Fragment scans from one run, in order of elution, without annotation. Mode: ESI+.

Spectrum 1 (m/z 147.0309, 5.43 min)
S >50%: 124.0151 | M 10-50%: 123.9646; 142.0257 | W <10%: 55.9871; 64.9280; 88.9530; 91.1028; 97.0082; 102.9895; 104.9076; 105.9544; 122.0198; 123.0227; 130.0288; 142.8521; 147.0308

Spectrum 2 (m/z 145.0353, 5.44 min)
S >50%: 122.0195 | M 10-50%: 84.9603; 121.9664 | W <10%: 62.9299; 78.9978; 97.0080; 99.0446; 102.9706; 103.9561; 104.0091; 120.9811; 123.0230; 135.0082; 140.0297; 145.0352

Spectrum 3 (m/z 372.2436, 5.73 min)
S >50%: 372.2434 | M 10-50%: 336.2507 | W <10%: 67.9272; 77.9025; 89.0518; 109.8999; 162.9808; 180.0997; 321.9260

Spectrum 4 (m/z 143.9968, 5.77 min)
S >50%: 79.0185; 84.9603; 88.0237; 121.9663; 122.0194 | M 10-50%: 56.9656; 102.9706; 120.9810 | W <10%: 62.9298; 70.0133; 80.0164; 97.0081; 97.0289; 103.9561; 116.0024; 116.9724; 116.9970; 120.0239; 120.9652; 125.9869; 134.0127; 140.0299

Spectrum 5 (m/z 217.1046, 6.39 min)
S >50%: 217.1044 | M 10-50%: 80.9484 | W <10%: 57.0709

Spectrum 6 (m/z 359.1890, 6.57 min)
S >50%: 320.2561; 341.1789; 359.1893 | M 10-50%: 56.9655; 321.2595 | W <10%: 128.9863; 146.9964; 183.0331; 185.0108; 196.0410; 201.0413; 203.0598; 236.0707; 247.0646; 318.3506; 342.1815

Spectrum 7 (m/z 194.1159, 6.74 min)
S >50%: 194.1172 | M 10-50%: 58.0659; 135.0442 | W <10%: 70.9426; 80.9317; 95.0493; 102.8966; 107.0496; 111.9687; 112.9674; 129.9791; 130.9774; 136.0473; 137.1151; 147.8972

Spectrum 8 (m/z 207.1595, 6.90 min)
S >50%: 81.0191; 94.0269; 115.9644 | M 10-50%: 84.9603; 133.9747; 143.9970; 184.0020 | W <10%: 102.9711; 108.0421; 120.9813; 150.0894; 156.9904; 165.1129; 165.9909

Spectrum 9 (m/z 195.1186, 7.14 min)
S >50%: 113.9640; 131.9744; 195.1192 | M 10-50%: 58.0659; 72.9379; 135.0442 | W <10%: 70.9817; 71.9408; 81.0703; 90.9482; 95.0859; 107.0502; 112.9672; 130.9773; 136.0475; 136.8568; 149.9853; 154.9904; 167.0706; 173.0011; 191.7927

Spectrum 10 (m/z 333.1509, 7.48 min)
S >50%: 333.1510 | M 10-50%: 331.1363 | W <10%: 90.9482; 128.1201; 146.9722; 164.9992; 174.0427; 237.0582; 241.0520; 255.0681; 264.0781; 275.0718; 283.1130; 329.1187

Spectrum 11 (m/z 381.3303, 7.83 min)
S >50%: 381.3297 | M 10-50%: 129.0480; 145.0428 | W <10%: 192.8060; 238.1747; 295.7860; 301.0612; 363.3234

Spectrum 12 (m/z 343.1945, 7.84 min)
S >50%: 343.1917 | M 10-50%: 56.9657 | W <10%: 50.8264; 83.8274; 111.6095

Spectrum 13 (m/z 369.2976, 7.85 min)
S >50%: 369.2976 | W <10%: 70.8762

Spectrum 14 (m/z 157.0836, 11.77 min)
S >50%: 58.0660; 157.0837 | M 10-50%: 115.0870; 115.1230; 130.9032; 139.0691

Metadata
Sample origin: Rattus norvegicus
Acquired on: Q Exactive
Preparation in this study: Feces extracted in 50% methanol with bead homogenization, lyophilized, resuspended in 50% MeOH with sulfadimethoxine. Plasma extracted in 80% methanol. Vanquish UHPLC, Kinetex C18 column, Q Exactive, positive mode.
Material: blood plasma
Latitude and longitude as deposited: 42.06 N, 87.67 W
Method: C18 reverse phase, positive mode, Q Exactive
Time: time point 4
Extract: methanol-water methanol-water (4:1)
Sleep: sleep deprivation
Treatment: control diet
Strain: Sprague Dawley
Study: ONR Primary - Stool and Plasma
MassIVE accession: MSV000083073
